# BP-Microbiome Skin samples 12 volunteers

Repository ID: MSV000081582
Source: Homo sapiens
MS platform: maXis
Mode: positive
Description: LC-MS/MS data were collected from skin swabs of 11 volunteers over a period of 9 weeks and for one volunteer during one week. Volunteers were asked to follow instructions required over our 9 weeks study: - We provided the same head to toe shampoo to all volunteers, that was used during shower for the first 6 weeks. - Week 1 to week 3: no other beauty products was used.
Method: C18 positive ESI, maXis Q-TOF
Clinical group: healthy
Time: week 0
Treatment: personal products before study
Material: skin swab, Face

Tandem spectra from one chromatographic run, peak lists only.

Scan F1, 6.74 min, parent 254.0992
172.0951 100
250.2428 66
254.0992 58
132.0084 47
167.1429 47
143.9975 43
245.1275 39
239.1407 36
170.0830 34
223.8006 32
239.1580 28
188.9613 23
239.1532 22
173.0992 15

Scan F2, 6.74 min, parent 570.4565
570.4543 100
553.4192 48
117.0905 38
371.2215 34
554.4447 30
427.3055 28
394.2137 26
309.1856 26
375.9425 26
414.2283 26
447.3548 24
555.4329 23
156.0406 23
395.1734 23

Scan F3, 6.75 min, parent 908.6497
908.6520 100
133.0857 63
89.0595 47
459.2778 30
301.2690 29
719.0203 28
773.5411 28
504.2075 28
343.2298 26
503.8549 23
777.0117 22
117.0927 22
177.1091 22
347.1967 21

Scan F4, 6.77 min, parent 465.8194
454.8309 100
133.0854 70
373.2124 68
458.3016 63
463.2982 62
455.3290 53
457.3076 48
362.2281 47
99.1214 43
362.7234 42
163.0635 40
455.8188 39
232.1385 39
205.0123 38

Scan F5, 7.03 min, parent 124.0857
124.0851 100
82.0259 26
84.0639 24

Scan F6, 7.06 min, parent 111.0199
101.0105 100
97.0306 54
97.0051 53
99.9087 35
74.9735 33
98.9611 29
97.9118 14
108.8699 13

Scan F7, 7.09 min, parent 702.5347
702.5297 100
197.1282 55
117.0883 50
407.2019 49
133.0886 48
700.4469 48
283.2637 45
700.5288 45
101.0985 44
155.1032 42
633.1641 40
499.3533 39
268.1176 38
699.4318 38

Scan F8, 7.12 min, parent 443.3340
443.3333 100
323.2684 22
133.0885 19
388.2680 15
153.0526 15
212.0858 14
385.1757 14
328.0289 14
405.3585 14
200.0866 13
131.1030 13
433.2968 13
127.1051 12
418.1212 12

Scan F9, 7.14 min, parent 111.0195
101.0127 100
100.0320 70
97.9907 59
97.0053 57

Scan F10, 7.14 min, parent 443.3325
443.3329 100
297.2060 9
129.0513 8
171.1374 8
331.0608 7
389.2445 7
177.9817 7
218.1947 7
236.9613 6
398.7701 6
170.0805 6
255.2315 6
163.1449 6
187.1431 6

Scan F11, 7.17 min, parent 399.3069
399.3064 100
107.0709 16
303.2855 15
89.0592 14
232.1509 12
397.1946 10
115.1093 10
342.9687 10
397.2710 10
87.8719 9
357.1953 9
321.1351 8
370.7879 8
383.2748 8

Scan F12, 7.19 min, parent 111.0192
101.0326 100
88.0229 92
97.0091 89
99.0126 51

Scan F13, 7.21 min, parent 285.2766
285.2738 100
125.1294 52
127.1119 41
135.0474 39
257.1548 39
266.2524 39
193.2014 38
283.2468 38
131.0849 37
261.2451 36
268.1632 34
269.2679 33
171.9756 32
207.1156 28

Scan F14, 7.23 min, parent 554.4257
255.2309 100
256.2351 31
554.4291 30
537.3959 22
133.0876 7
255.2775 7
303.1884 6
349.1739 6
371.2279 6
319.9425 6
121.0668 6
242.0899 6
93.0751 6
257.2457 5

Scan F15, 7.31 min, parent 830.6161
830.6207 100
157.1225 34
215.1687 17
273.2000 17
99.0821 15
211.1345 15
471.2381 15
101.0981 14
464.1259 14
828.5312 14
115.0793 13
621.4239 13
810.8251 13
423.9382 13

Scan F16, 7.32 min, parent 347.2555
347.2594 100
85.1153 60
333.2052 52
184.0285 51
245.0807 48
331.2848 46
135.1167 44
109.1004 43
151.0939 39
288.1661 38
245.1461 37
289.1388 33
165.0445 30
186.9662 29

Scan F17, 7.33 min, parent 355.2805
331.2980 100
245.2253 92
263.2410 83
131.0872 64
173.0906 56
180.1789 53
135.1190 50
339.3551 48
332.3073 47
311.2723 43
226.0515 41
241.0918 41
187.8861 40
165.1313 39

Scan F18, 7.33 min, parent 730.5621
730.5613 100
173.1553 73
713.5544 49
353.0141 38
133.0840 34
317.9258 33
714.5439 32
231.2005 31
162.9087 30
304.2729 29
189.1170 29
115.1124 28
174.1541 27
322.9327 26

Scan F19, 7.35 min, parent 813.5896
157.1246 100
115.0729 41
215.1613 35
813.5964 33
273.2053 32
472.2360 26
539.3542 26
99.0803 25
766.4305 25
584.0626 25
810.1177 24
767.0635 23
158.1290 22
331.2559 22

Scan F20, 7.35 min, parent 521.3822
417.2399 100
133.0832 91
305.7450 72
414.7625 68
469.2709 66
158.9645 65
166.0856 65
233.1088 63
321.1027 63
513.4719 63
231.1885 61
264.2016 60
452.3976 60
117.0862 59

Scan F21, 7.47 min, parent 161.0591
161.0576 100
133.0630 24
118.0365 5
103.0609 4
115.9659 4
134.0995 4
89.0374 3
134.0700 3
146.0370 3
132.9693 2
159.0020 2
133.9062 1

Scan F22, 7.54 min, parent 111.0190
111.0203 100
98.0023 45
99.0125 42
91.0228 38

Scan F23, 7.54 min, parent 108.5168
108.5134 100
98.0161 96
95.5092 85
100.7629 55

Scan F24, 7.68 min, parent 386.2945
175.1362 100
117.0922 92
291.2111 83
233.1702 79
99.8908 65
173.1166 62
384.2794 53
241.0854 52
107.9695 50
207.8828 50
130.1351 49
171.1111 49
173.1527 49
249.1180 48

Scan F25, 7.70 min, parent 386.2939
117.0902 100
175.1348 49
95.0823 28
129.0896 27
199.1037 26
115.1091 24
338.3789 24
93.0693 23
173.1507 23
233.1736 23
240.0834 22
364.1944 22
384.3335 22
125.0182 22

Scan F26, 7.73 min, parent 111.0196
109.0360 100
100.9606 78
88.0042 77
100.0121 75
98.0083 65
101.0106 60
106.0120 48
100.1254 32
98.0949 24
108.9322 24
100.9826 15

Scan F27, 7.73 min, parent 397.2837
107.0708 100
117.0898 88
173.1498 72
372.2051 60
115.0750 46
115.1124 46
395.3156 46
137.0555 43
214.1468 43
231.1401 42
252.1331 41
272.9963 40
175.1577 39
206.1582 39

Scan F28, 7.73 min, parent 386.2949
233.1725 100
117.0912 89
325.2805 65
158.0785 58
184.8869 54
174.1515 52
118.0973 50
175.1288 49
384.2012 45
293.1856 44
119.0627 44
296.3359 44
192.8754 42
264.9856 42

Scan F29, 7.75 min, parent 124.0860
124.0854 100
97.1012 8

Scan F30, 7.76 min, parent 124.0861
124.0861 100
123.0886 19
124.0365 8
123.9624 6

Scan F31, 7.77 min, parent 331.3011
331.3015 100
313.3009 66
147.0831 66
329.2220 61
95.0203 51
135.1121 50
327.9463 50
163.1093 47
113.0749 46
182.0920 43
241.8084 43
77.0028 43
284.8081 42
80.9474 39

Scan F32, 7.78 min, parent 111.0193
106.0140 100
111.0200 90
88.0023 87
97.0051 86
102.9558 78
99.1253 77
104.9503 59
91.1157 40
107.9592 36
101.0065 27
109.0775 27
101.1244 21
100.0140 18

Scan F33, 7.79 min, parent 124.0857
124.0855 100
118.9282 13

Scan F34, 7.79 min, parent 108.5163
98.0115 100
108.5186 43
104.5210 22

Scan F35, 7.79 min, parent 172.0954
114.0876 100
87.0482 98
113.0558 87
126.9684 77
148.9535 27

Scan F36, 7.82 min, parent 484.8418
206.1371 100
157.1221 89
99.0799 80
177.1125 56
333.1469 49
353.2200 49
482.8244 46
342.2320 45
99.1134 44
81.0312 42
93.9439 42
81.0672 42
85.0657 42
159.1373 41

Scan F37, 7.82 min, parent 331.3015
329.1926 100
150.1374 80
153.1238 75
321.9578 70
313.2744 69
251.2655 68
143.0899 67
190.1379 66
147.0863 64
103.0546 60
244.2099 59
224.8991 58
300.2841 57
298.1726 54

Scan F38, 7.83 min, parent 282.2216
282.2206 100
210.1286 23
133.1001 12
94.0615 11
205.1035 10
268.1209 10
186.1125 10
134.0973 9
152.1637 9
82.9431 8
125.0983 8
80.9474 8
263.2378 8
170.1001 8

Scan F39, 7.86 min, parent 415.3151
117.0897 100
175.1337 69
164.0374 61
390.2204 59
133.0795 58
101.0926 53
173.1550 52
355.1916 50
233.1655 49
297.1476 49
115.1114 48
345.2327 48
397.3936 48
80.9475 47

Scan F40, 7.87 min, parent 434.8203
173.1564 100
175.1368 63
417.3376 54
329.3015 52
370.1678 52
392.7784 51
115.1106 49
426.8044 49
372.2130 48
152.1074 43
243.1738 43
270.2444 43
154.0850 42
185.1290 42

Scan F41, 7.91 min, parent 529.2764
529.2775 100
516.3360 8
347.7893 6
153.0870 6
164.1059 6
527.3758 5
175.1287 5
500.3232 5
187.1428 5
309.2063 5
283.2633 5
89.0591 5
333.1470 5
411.8401 5

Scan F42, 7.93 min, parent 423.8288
173.1515 100
175.1322 78
117.0903 73
81.0307 66
115.1118 63
233.1705 45
231.1933 38
174.1540 35
291.2161 35
99.0837 31
116.1149 25
115.0741 20
184.8869 19
176.1376 18

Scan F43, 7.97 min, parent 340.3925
340.3919 100
296.1510 7
111.0777 6
313.2148 6
325.3198 6
239.8432 6
260.1440 6
302.2199 6
160.0943 5
322.2221 5
285.2812 5
184.9033 5
182.1133 4
187.9160 4

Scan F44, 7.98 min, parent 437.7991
437.7982 100
115.1112 36
176.9910 20
214.1580 19
80.9456 19
194.0865 17
273.1637 17
209.0856 16
151.1085 16
237.1262 15
267.0899 15
271.1501 15
424.3065 15
349.2851 14

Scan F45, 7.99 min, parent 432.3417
214.1478 100
123.0433 59
426.8163 58
296.8801 54
185.1346 53
198.9578 49
81.0333 48
171.1111 47
272.2019 46
170.1011 45
164.9117 41
209.9978 41
175.1327 41
384.9378 41

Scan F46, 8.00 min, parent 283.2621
171.1373 100
121.1018 97
125.0938 91
107.0853 87
223.2033 81
265.2513 79
283.2595 79
181.1562 77
113.1321 72
134.1019 66
93.0704 60
135.1168 58
109.1112 56
265.3062 55

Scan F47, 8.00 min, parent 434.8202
115.1113 100
415.7591 49
81.0333 48
214.1756 45
186.1191 40
244.1791 40
133.0703 38
393.2315 37
101.0586 37
93.0770 36
166.0575 36
158.9595 34
347.2745 33
141.9983 32

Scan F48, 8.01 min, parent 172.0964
172.0926 100
87.0429 49
116.9723 38
153.9616 36
97.1070 22

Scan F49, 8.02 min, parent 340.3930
340.3930 100
145.0659 7
95.0862 7
257.2474 7
169.9820 6
140.8777 6
198.0478 6
244.1388 5
112.1173 5
211.1549 5
323.0330 4
321.3238 4
301.1396 4
256.2982 3

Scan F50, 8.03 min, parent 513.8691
206.1395 100
99.0791 59
235.1592 46
264.1771 38
157.1184 31
145.0156 31
144.0763 27
231.1674 27
247.9744 26
504.8723 25
231.1312 25
115.0737 24
273.1936 24
147.0673 23

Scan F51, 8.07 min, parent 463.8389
115.1107 100
174.1556 72
407.3303 69
173.1509 62
429.2883 51
444.9109 46
273.2055 46
329.1750 45
99.0810 43
199.1205 43
107.9675 39
243.1708 38
185.1331 36
127.1500 35

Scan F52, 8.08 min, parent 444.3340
117.0926 100
115.1095 41
118.1037 38
255.1059 38
337.2344 38
173.1586 32
97.0639 32
291.2350 31
227.2007 29
119.0801 28
195.9521 28
210.1333 27
97.1031 26
309.2204 26

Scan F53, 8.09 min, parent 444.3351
117.0901 100
175.1324 67
115.1106 56
233.1797 25
176.1377 18
350.2554 16
232.1808 16
116.1159 15
442.3063 15
234.1844 15
268.9938 14
425.3431 14
227.0538 14
98.9829 14

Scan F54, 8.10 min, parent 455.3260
115.1109 100
173.1524 67
214.1537 50
185.1320 44
231.1904 35
81.0301 33
174.1575 30
101.0941 30
233.1744 28
117.0914 27
272.1962 24
234.1788 22
97.1040 18
289.2394 17

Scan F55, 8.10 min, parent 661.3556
661.3555 100
541.4011 15
542.4100 14
510.3232 12
657.4635 12
543.4244 12
266.0999 11
557.4160 11
659.4638 10
349.2627 10
312.1110 10
387.2698 10
117.0861 10
133.0862 10

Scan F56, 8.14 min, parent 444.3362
117.0901 100
175.1320 45
173.1544 45
115.1110 25
118.0903 24
174.1583 18
442.3257 17
233.1739 16
101.0989 13
115.0734 10
97.0795 9
108.0852 8
425.3144 8
251.1951 8

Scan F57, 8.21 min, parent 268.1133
172.0988 100
186.1102 87
268.1105 70
171.9860 37
112.0772 35
186.1461 33
266.1778 32
167.1171 31
177.0545 31
101.0625 29
222.8825 27
187.1075 25
179.1131 22
209.1086 20

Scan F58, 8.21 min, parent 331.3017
331.3014 100
131.0917 63
117.0737 58
162.9052 53
296.2845 52
146.0707 50
163.1143 49
170.0959 49
251.0358 49
217.1972 44
97.0463 41
96.0150 40
295.2827 39
77.0048 36

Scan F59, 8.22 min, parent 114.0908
114.0890 100
96.0793 27
89.9713 20

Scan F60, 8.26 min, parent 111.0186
97.0052 100
92.9486 50
109.0195 38

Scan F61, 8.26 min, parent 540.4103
157.1203 100
534.3838 81
100.0837 75
206.1380 66
273.2034 54
322.2270 50
177.1181 47
165.0574 46
397.3064 46
115.0763 45
265.1800 44
507.4089 43
532.3986 43
99.0787 41

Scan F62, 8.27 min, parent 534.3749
157.1198 100
206.1384 91
99.0801 58
175.1368 55
282.2809 47
353.2273 44
117.0877 42
235.1866 41
531.3960 40
471.0945 40
527.8240 40
236.1662 39
358.2667 39
429.2886 39

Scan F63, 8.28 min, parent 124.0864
124.0866 100
113.1469 7

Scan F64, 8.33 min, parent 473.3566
175.1323 100
117.0904 83
115.1108 51
291.2147 28
173.1522 26
115.0783 21
233.1718 16
349.2589 16
174.1620 15
174.1331 13
203.1692 13
309.2449 13
117.1112 12
99.0799 12

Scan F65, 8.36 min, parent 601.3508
135.0431 100
269.1157 25
136.0462 13
162.0986 8
270.1213 7
161.0929 6
295.1625 5
471.2153 4
227.1078 4
189.0547 4
108.0522 4
278.9074 3
239.9818 3
466.2096 3

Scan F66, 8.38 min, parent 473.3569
117.0901 100
175.1312 55
115.1106 47
233.1747 32
173.1522 19
118.0956 14
349.2550 11
115.0761 10
174.1510 10
108.0863 10
177.1444 9
166.1214 8
176.1385 8
251.1824 7

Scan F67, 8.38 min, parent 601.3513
189.0534 100
135.0426 76
471.2162 38
472.2208 18
321.1477 17
161.0595 15
281.1504 12
190.0513 11
322.1521 11
215.1084 9
136.0480 9
269.1132 9
295.0880 8
255.7762 8

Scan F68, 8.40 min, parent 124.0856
124.0860 100
95.0435 6
104.9340 6
83.0572 6

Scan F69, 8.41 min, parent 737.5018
117.0897 100
735.9956 93
177.1180 61
427.3052 60
115.0729 59
216.0648 56
639.8849 56
264.1772 55
385.1290 55
108.0853 54
424.3148 54
593.3668 51
173.1507 49
327.2482 49

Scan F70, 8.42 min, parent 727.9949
727.9984 100
726.0137 39
725.5146 36
133.0858 26
177.1116 19
127.1545 16
377.2322 15
144.0769 15
360.7959 15
99.1136 14
485.0118 14
725.4154 14
289.0951 13
725.7153 13

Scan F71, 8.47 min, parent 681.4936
681.4986 100
133.0834 100
672.9827 51
177.1109 44
675.4521 42
679.4792 39
188.0990 39
265.1637 33
625.3303 30
673.4772 30
135.1006 27
675.9600 25
133.1093 25
176.1326 25

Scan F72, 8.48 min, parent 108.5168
98.9592 100
100.3105 91
100.7790 32

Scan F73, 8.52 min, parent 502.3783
117.0897 100
175.1330 41
174.1558 23
101.0951 22
115.1122 22
233.1741 21
231.1855 14
145.1185 13
233.1973 13
291.2221 13
311.2935 13
115.0757 12
376.2817 12
407.2943 12

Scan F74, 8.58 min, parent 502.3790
117.0904 100
115.1111 69
175.1324 66
173.1523 49
233.1747 31
291.2154 14
99.0788 12
349.2579 12
176.1339 11
115.0734 11
101.0954 11
177.1340 8
116.1148 6
118.0948 6

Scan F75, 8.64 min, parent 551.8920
551.8846 100
413.2993 84
525.3878 81
495.3547 79
173.1514 77
208.1296 75
117.0976 74
232.1295 71
311.2199 69
214.1612 67
244.1543 67
377.7988 67
486.3304 67
541.4259 66

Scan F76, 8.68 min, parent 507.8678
499.8737 100
175.1304 93
117.0895 84
499.3433 77
188.1015 64
144.0766 63
165.1672 58
224.1339 58
81.0334 57
358.2629 56
278.1876 54
173.1536 54
480.3961 51
320.6791 49

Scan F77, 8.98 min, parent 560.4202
117.0909 100
175.1318 95
115.1101 66
173.1525 53
233.1736 36
115.0736 32
291.2182 15
203.1647 14
101.0947 12
118.0937 10
145.1202 9
174.1568 9
116.1169 8
234.1744 8

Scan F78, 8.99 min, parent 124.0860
124.0867 100
124.0370 17
123.0945 5
124.0199 4
123.9734 4

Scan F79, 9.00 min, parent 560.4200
117.0901 100
175.1325 56
173.1529 55
115.1112 47
233.1730 36
115.0739 13
174.1522 13
101.0935 12
99.0788 12
118.0921 12
291.2166 11
231.1941 8
349.2545 8
203.1622 7

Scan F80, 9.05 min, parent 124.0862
124.0863 100
75.9459 3

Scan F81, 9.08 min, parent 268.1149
268.1163 100
186.1119 79
172.0938 65
101.0572 30
252.1365 28
208.1412 26
187.1213 23
171.0593 22
253.0907 17
208.0896 12
233.0665 11
250.9226 6
172.0592 6
150.8376 5

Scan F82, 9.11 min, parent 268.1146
268.1113 100
172.0968 27
194.0812 25
249.1497 16
98.9869 14
229.1287 14
147.0841 13
140.9084 12
97.0229 12
107.9738 11
147.0407 11
186.1127 11
126.0875 10
187.1124 10

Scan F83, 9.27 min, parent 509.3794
509.3783 100
469.3572 15
298.8704 14
337.2455 14
491.4424 14
382.3332 13
395.2090 13
361.2529 12
381.2922 12
117.0884 11
507.3416 11
218.1946 11
345.0443 11
200.1684 10

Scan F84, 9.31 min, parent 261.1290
261.1291 100
200.1316 12
186.1108 12
149.0433 10
172.0984 10
150.9888 8
219.1586 8
202.0966 8
256.8901 8
150.1277 7
133.9775 7
218.1415 6
201.0833 5

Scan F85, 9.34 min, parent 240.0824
240.0805 100
172.0934 68
174.0148 46
158.0784 43
89.0552 40
173.0956 38
159.0820 32
162.9110 31
181.0362 30
174.1014 30
171.0277 25
90.0636 23
145.0344 4

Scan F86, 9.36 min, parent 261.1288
261.1302 100
244.1293 12
246.1243 12
158.9619 11
226.1352 11
101.0565 9
179.1184 9
145.0753 9
201.1200 8
221.1615 8
135.0173 7
215.1482 7
243.1549 6
221.1378 6

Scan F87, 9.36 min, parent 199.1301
199.1288 100
111.1196 36
161.9737 22
90.9773 20

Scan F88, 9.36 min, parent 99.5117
80.9420 100

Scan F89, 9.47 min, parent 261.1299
261.1301 100
118.0843 11
163.0788 11
205.0721 10
177.0942 9
221.1468 9
254.1954 7
165.0700 7
186.1055 7
135.0728 6
213.9835 6
258.9175 3
259.1095 3

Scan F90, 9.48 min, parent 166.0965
166.0955 100
124.0840 88
88.0322 21
148.0790 21
123.0478 20
118.9478 19
124.1063 16
125.0810 16

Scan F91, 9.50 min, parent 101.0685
101.0695 100
98.0063 30
